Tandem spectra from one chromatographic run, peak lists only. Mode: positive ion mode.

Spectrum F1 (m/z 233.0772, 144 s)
# s (> 20 %)
156.0898,168.0310,175.1128,203.0130,213.1936,222.0837,225.0610,233.0788
# m (5–20 %)
99.0560,135.0599,171.0597,175.0785,179.1093,190.0963,193.0815,211.0878

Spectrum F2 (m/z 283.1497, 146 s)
# s (> 20 %)
259.0278,283.1529
# m (5–20 %)
97.9729,109.0311,151.0531,159.0045,167.1031,182.0532,189.0928,199.0742,206.0664,225.1096,241.0172,244.2236,261.0901,265.1364,266.1405,274.0707

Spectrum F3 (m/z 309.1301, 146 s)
# s (> 20 %)
124.0552,153.0939,249.1112,309.1331
# m (5–20 %)
127.1104,128.9845,157.0468,176.0682,197.0423,201.0149,209.1193,217.0845,221.0667,249.1468,251.1121,277.0724,300.1135,300.1618

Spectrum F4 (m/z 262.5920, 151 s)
# s (> 20 %)
98.9747,129.0684,142.0182,145.0866,153.0365,158.9944,227.0754,246.1842,247.1306,251.0854,260.0958,261.0764
# m (5–20 %)
107.0538,126.9572,155.0832,156.9588,201.0225,260.0538

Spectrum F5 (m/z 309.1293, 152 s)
# s (> 20 %)
193.1639,309.1301
# m (5–20 %)
141.1533,147.0554,178.0761,181.0569,183.1046,184.0703,193.0117,219.1365,228.1238,233.1199,251.0826,257.0853,289.0790,291.0870,293.1480,301.1549

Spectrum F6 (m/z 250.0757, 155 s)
# s (> 20 %)
97.0240,107.0489,108.0548,115.0415,146.0215,147.0871,158.9938,173.0132,182.9952,184.1141,191.0995,193.0572,194.0676,202.0661,219.0189,223.0753,247.0615,250.0765

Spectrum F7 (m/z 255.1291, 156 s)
# s (> 20 %)
86.0956,195.1005,226.0506,238.1151,239.1272,255.1306
# m (5–20 %)
109.0599,129.0935,141.0850,172.1420,179.1064,185.1180,196.1030,197.1033,219.1752,236.9411,237.1083,237.1463

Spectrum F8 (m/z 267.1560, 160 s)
# s (> 20 %)
265.1436,267.1542
# m (5–20 %)
99.0460,109.0639,113.0557,156.0946,158.1039,203.1434,208.1093,210.1223,231.0393,232.1060,245.1016,249.1388,250.1154,251.1464,252.1225,265.0463

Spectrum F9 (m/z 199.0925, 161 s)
# s (> 20 %)
199.0937
# m (5–20 %)
109.0643,111.0846,125.9632,135.0784,147.0510,157.0890,163.1365,165.1265,173.0815,175.0942,180.0540
# w (≤ 5 %)
81.0766,118.0822,125.1220,147.0776,163.0729,169.1221

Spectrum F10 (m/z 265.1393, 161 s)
# s (> 20 %)
207.0966,265.1418
# m (5–20 %)
95.0849,170.0816,189.1446,192.0699,195.0289,208.1026,210.1022,213.0888,220.1347,221.1819,229.0579,229.1483,233.0628,237.0901,240.9355,249.1443

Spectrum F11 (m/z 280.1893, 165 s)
# s (> 20 %)
109.0309,116.0589,127.0428,131.0492,140.1099,145.0645,151.0382,159.0787,183.0566,211.0761,215.1286,216.0819,225.0892,251.1084,255.1006,267.0897,276.0850,280.1910

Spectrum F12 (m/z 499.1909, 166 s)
# s (> 20 %)
113.0598,167.0717,169.0493,185.0779,239.0902,283.1600,313.0962,499.1944
# m (5–20 %)
97.0307,123.0388,125.0973,151.0353,153.0226,259.1397,266.1137,306.1281,350.6684,497.2905

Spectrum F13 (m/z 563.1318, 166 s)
# s (> 20 %)
182.0527,321.1289,563.1367
# m (5–20 %)
155.0660,167.0717,203.0835,267.1568,307.1534,317.6741,332.0923,339.1040,358.1967,363.0677,386.0474,515.6244,545.5298,548.1003,561.2676

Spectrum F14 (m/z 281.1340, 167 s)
# s (> 20 %)
123.0454,125.0940,165.0885,281.1345
# m (5–20 %)
131.0877,167.1154,168.1158,168.1364,173.0759,179.1569,216.0902,220.1579,234.0758,239.0870,239.1301,263.1371,265.1419,265.1788

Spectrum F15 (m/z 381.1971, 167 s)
# s (> 20 %)
197.0919,381.2004
# m (5–20 %)
123.0388,125.0639,139.0532,143.1072,149.0668,173.1231,207.0932,215.1429,223.1197,278.0801,279.1138,335.1731,339.2799,350.0979,364.1890,365.1081

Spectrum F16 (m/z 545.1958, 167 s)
# s (> 20 %)
545.2030
# m (5–20 %)
132.1043,182.0526,263.1042,264.1033,299.0887,307.1497,351.1458,358.0119,370.2364,374.1591,402.1566,407.1280,468.1620,508.1987,542.2003,543.1962,543.2129

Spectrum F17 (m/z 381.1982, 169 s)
# s (> 20 %)
125.1004,149.0693,203.0353,223.0870,231.0662,241.1268,253.2016,263.1624,297.1392,319.1702,325.1609,327.2182,345.1427,353.1939,363.1500,364.1661,381.1972
# m (5–20 %)
133.0996

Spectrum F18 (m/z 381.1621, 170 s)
# s (> 20 %)
345.1428,363.1497,379.1713,381.1666
# m (5–20 %)
123.0810,133.0997,143.1052,151.0430,153.0887,161.0978,176.0520,185.1263,207.0706,211.1049,275.1328,297.9090,372.1537,379.2346

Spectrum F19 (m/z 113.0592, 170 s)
# s (> 20 %)
113.0604
# w (≤ 5 %)
112.0395,112.9943,113.0981,113.1468

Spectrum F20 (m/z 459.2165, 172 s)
# s (> 20 %)
139.1096,181.0483,233.0755,241.1025,242.1111,282.1230,294.1157
# m (5–20 %)
152.0725,171.0671,189.0676,201.1216,207.1332,217.0721,233.1202,265.1397,305.1358,316.9646,331.1530

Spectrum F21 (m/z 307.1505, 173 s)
# s (> 20 %)
127.0357,143.1073,181.0472,197.1309,201.0987,249.1154,255.1285,286.0498,307.1519
# m (5–20 %)
161.0898,163.0724,183.0534,223.1373,255.0458,266.1426,286.0807,287.0443,291.1278

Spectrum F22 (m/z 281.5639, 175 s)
# s (> 20 %)
173.1390,181.0495,199.9936,213.0741,219.0072,221.0750,224.0698,227.1304,245.1361,263.1371,263.8997,264.1417,264.1631,265.1388,265.1661,270.0527,271.0944,279.0681

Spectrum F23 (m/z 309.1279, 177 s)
# s (> 20 %)
113.0599,144.0836,149.0208,151.0992,165.0598,181.0511,201.0935,237.9892,291.1526,293.1945,307.1498,309.1313
# m (5–20 %)
91.0582,204.9981,219.1162,227.0577,232.0786,307.0732

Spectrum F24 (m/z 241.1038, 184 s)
# s (> 20 %)
241.1048
# m (5–20 %)
95.0501,97.0577,157.0143,161.0955,165.0883,165.1088,171.0624,180.0729,196.1052,203.0501,207.1025,207.1324,221.0371,223.1337,225.0432,225.1083,225.1538

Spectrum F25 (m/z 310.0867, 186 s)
# s (> 20 %)
98.0181,105.0709,127.1102,128.9874,145.0439,163.1111,201.0146,201.1191,203.0583,220.0933,223.1439,227.0234,232.1061,236.1344,249.1370,291.1021,308.1553,310.0910

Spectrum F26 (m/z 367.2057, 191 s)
# s (> 20 %)
247.1262,349.1454,365.1931,367.2106
# m (5–20 %)
95.0461,107.0665,153.1060,245.1953,257.0701,271.0947,282.0800,283.1327,311.0718,333.4151,349.2043,351.1689,358.2161,365.1434

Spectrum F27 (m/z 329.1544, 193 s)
# s (> 20 %)
193.0865,287.1411,311.1267,329.1586
# m (5–20 %)
81.0623,97.0917,109.0995,121.0415,125.0641,125.0975,151.0382,167.1029,211.0732,217.1018,265.1177,268.0898,288.1394,309.1360

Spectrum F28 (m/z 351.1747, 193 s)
# s (> 20 %)
351.1778
# m (5–20 %)
94.0720,107.0479,144.0909,153.0690,174.9730,184.0721,206.1147,223.1320,247.0542,251.1339,283.0776,293.1334,335.1701,335.8669,349.1600,349.1924,349.2353

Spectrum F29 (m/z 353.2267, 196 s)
# s (> 20 %)
125.0973,145.0101,153.0540,160.9864,171.0828,185.0746,202.0208,211.1366,259.1045,285.0609,293.1774,294.1397,301.1451,305.1185,329.6544,335.2227,351.1771,351.2111

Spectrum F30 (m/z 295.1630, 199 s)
# s (> 20 %)
237.0889,277.1574,279.1395,295.1641
# m (5–20 %)
121.0378,131.0612,132.0611,149.0404,177.0947,188.0452,211.0782,215.0293,225.1176,230.1140,251.0992,269.1603,278.1538,292.0842

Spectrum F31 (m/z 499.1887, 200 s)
# s (> 20 %)
151.0381,152.0438,185.0804,289.1438,313.0892,499.1931
# m (5–20 %)
169.0519,175.0728,187.0766,209.0771,211.0989,222.9710,253.0654,269.0880,303.0850,339.1113,361.1311,497.2391

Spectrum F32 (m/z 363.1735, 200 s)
# s (> 20 %)
115.0761,139.1143,165.0622,181.0491,192.0917,200.1174,208.1090,209.1503,210.1567,251.1776,305.1949,313.1293,326.2392,328.2276,333.1259,350.1390,361.1383,361.2202

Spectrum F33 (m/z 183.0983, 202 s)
# s (> 20 %)
93.0703,94.0392,114.9695,119.0841,123.0832,131.0880,156.1345,165.0958,183.0995
# m (5–20 %)
84.9539,97.9688,109.1016,137.1369,141.0922,148.9845,159.9694,165.1265,177.9837

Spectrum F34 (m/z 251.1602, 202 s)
# s (> 20 %)
251.1625
# m (5–20 %)
91.0564,119.0885,137.1439,163.0602,168.0722,173.1025,175.1125,190.1154,195.1012,198.9307,205.0896,209.0643,210.0733,211.0906,227.0610,233.0765,247.1794

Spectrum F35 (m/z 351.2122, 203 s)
# s (> 20 %)
351.2126
# m (5–20 %)
93.0454,127.0810,161.0170,176.0627,183.1078,199.7657,228.0072,231.1544,233.0750,284.9066,328.7119,332.1436,333.2001,334.2192,349.1600,349.2032
# w (≤ 5 %)
293.1778

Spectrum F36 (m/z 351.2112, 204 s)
# s (> 20 %)
351.2161
# m (5–20 %)
109.0662,136.0730,167.0770,177.0522,184.0751,189.0896,207.1422,209.0814,271.1174,272.1185,275.0732,305.1082,307.7437,333.1781,333.1984,349.1505,349.1964

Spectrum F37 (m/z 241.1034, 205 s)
# s (> 20 %)
95.0499,111.0844,123.0839,155.1033,163.1134,179.1037,181.1189,183.1426,203.0524,212.0781,221.0483,223.0960,233.1841,241.1028
# m (5–20 %)
189.1323,205.1178,223.0514,225.1498

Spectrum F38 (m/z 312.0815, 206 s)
# s (> 20 %)
108.0459,156.0116,156.0756,218.0237,312.0854
# m (5–20 %)
92.0489,125.0907,127.0359,154.0608,155.0695,173.0574,211.0778,230.0721,245.1047,246.1057,247.1008,279.1353,290.0793

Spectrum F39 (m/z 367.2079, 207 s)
# s (> 20 %)
365.1942,367.2075
# m (5–20 %)
95.0576,105.0666,147.0798,163.1107,196.0003,201.0622,238.0965,251.1262,252.1253,253.1604,280.1562,287.1425,309.1707,311.1344,322.1299,350.2003

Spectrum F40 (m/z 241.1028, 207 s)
# s (> 20 %)
200.0948,241.1045
# m (5–20 %)
125.0973,143.1122,153.1230,155.0685,195.1426,199.0932,199.1438,209.0754,210.0614,212.0664,220.1077,222.1421,223.0721,223.1376,223.1732

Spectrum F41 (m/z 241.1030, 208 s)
# s (> 20 %)
225.1501,241.1042
# m (5–20 %)
113.0619,127.1122,157.1087,158.9864,159.1145,160.0176,166.1181,167.0949,194.1562,203.0693,205.1235,223.0811,223.1465,229.0424,229.0937,234.1003

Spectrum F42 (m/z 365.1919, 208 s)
# s (> 20 %)
363.1896,365.1908
# m (5–20 %)
105.0666,125.0528,165.0930,175.0755,180.0670,193.1171,199.1354,217.1132,225.0844,301.9300,335.1768,345.1708,347.1875,349.1597,349.1948,357.1308

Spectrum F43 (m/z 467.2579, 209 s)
# s (> 20 %)
342.1215,351.1779,449.2426,465.2453,467.2627
# m (5–20 %)
93.0490,100.0752,121.0413,139.0462,143.1075,181.0586,183.0994,193.0811,266.1494,322.1264,362.1802,431.2388,451.2521

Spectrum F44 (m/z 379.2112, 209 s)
# s (> 20 %)
121.0413,127.1100,137.0620,181.0520,207.0953,223.0900,225.1172,270.1344,289.1776,311.1240,360.2575,370.1944,372.1266,377.1926,379.2139
# m (5–20 %)
135.1152,235.0183,316.1071

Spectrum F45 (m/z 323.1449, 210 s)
# s (> 20 %)
109.0643,120.0816,121.0963,137.0996,143.0077,163.0781,165.1266,193.1147,229.1231,236.0917,245.1549,251.1245,290.0730,298.1190,301.1906,309.0976,323.1483
# m (5–20 %)
189.0023

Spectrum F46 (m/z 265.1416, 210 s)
# s (> 20 %)
113.0664,163.1264,164.1097,206.1377,215.0294,227.1031,229.0882,229.1575,237.0749,243.1198,246.1068,248.1354,249.1407,256.1132,257.0063,257.0670,261.1671,265.1418

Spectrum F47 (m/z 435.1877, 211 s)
# s (> 20 %)
107.0497,121.0404,237.1106,417.1796,435.1917
# m (5–20 %)
151.0408,166.1031,181.0553,231.1322,233.0882,236.0611,246.1060,247.1483,253.1357,335.1813,365.1984,382.2894,433.2492

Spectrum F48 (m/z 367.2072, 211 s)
# s (> 20 %)
167.0670,357.1091,365.1320,365.1600,365.1974,365.2399,367.2096
# m (5–20 %)
95.0093,111.0826,137.0647,161.0222,191.0861,197.0785,267.1257,338.1374,340.2610,347.1998,351.2044

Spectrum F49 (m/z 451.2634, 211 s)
# s (> 20 %)
107.0933,165.0908,185.0642,237.1120,249.1071,251.1223,253.1416,277.1071,283.9933,299.0241,306.1811,346.1973,358.1259,430.1240,435.2760,449.2144,449.2487,451.2662

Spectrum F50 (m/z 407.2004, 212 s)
# s (> 20 %)
173.1681,184.0929,192.0922,223.0727,235.1197,253.1072,277.1352,316.0902,349.1680,359.6728,369.1500,389.1917,405.1815,407.1987
# m (5–20 %)
125.0598,183.0595,345.2420,405.2121

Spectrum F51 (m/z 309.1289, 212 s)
# s (> 20 %)
309.1318
# m (5–20 %)
109.0664,113.0601,133.0976,161.1283,167.0670,177.0975,187.1464,193.1037,221.1021,235.1746,244.1893,245.0489,275.1595,291.1289,293.0791,293.3213,307.1809

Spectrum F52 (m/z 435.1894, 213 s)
# s (> 20 %)
121.0291,137.0460,183.1053,228.1427,229.1395,233.0768,247.1358,249.1422,253.1769,263.1423,289.1377,310.1420,319.1105,354.0898,386.1422,407.2095,433.2234,433.2572

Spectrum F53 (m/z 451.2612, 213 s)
# s (> 20 %)
139.0442,166.0620,181.0522,199.1472,209.1624,219.0931,289.0971,299.0551,347.1762,394.2012,401.1201,435.2729,449.2440,451.2662
# m (5–20 %)
175.0654,206.0949,249.1467,273.9980

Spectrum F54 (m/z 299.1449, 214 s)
# s (> 20 %)
299.1469
# m (5–20 %)
99.0412,125.0542,155.1135,168.0414,171.0675,175.1471,205.0840,207.1082,209.1509,211.0734,217.0961,221.0458,225.0760,244.1768,245.1549,247.0823,258.1858

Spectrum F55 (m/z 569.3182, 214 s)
# s (> 20 %)
101.0580,157.1091,167.1056,184.0721,247.1346,291.1357,313.0914,323.0930,339.1819,349.0191,351.2193,360.1450,397.1699,412.1715,416.0945,440.1855,532.6539,567.3132

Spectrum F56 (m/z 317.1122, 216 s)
# s (> 20 %)
98.9370,107.0490,110.9775,149.0608,158.9924,161.0169,162.0420,163.0830,185.0396,189.0032,189.1254,195.0121,201.0033,231.0181,267.0419,281.1843,291.0374,306.6793

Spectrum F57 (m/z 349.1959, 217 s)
# s (> 20 %)
349.1982
# m (5–20 %)
107.0458,125.0590,153.0517,155.1034,169.1220,173.0567,190.1126,207.1395,233.1144,248.1289,257.0668,267.1612,278.0739,305.1536,313.1667,319.1279,332.2137

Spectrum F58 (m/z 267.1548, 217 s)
# s (> 20 %)
267.1562
# m (5–20 %)
121.1050,134.1034,147.1235,167.0745,185.0585,207.1423,233.1205,249.1566,251.1843,255.0846,255.1101,257.0636,261.1153
# w (≤ 5 %)
255.8039,264.9847

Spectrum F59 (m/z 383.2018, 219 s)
# s (> 20 %)
113.0642,123.0442,129.0914,149.0574,167.0713,203.0838,209.0413,230.1110,239.0936,241.0808,265.0886,278.1470,289.1341,291.1592,351.2211,352.1248,381.1867,381.2194

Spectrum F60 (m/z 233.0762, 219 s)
# s (> 20 %)
191.0416,200.0893,233.0794
# m (5–20 %)
99.0757,102.9706,109.0287,124.1148,150.9304,155.0215,155.1132,161.0471,189.1334,214.0869,216.2017

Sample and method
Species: Homo sapiens
Acquired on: maXis
This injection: material: skin swab, lower back; method: reverse phase C18, positive ESI, Maxis Impact II; time: Week 4; clinical group: healthy
Dataset: Lululemon clothes study
Tags: clothes, beauty
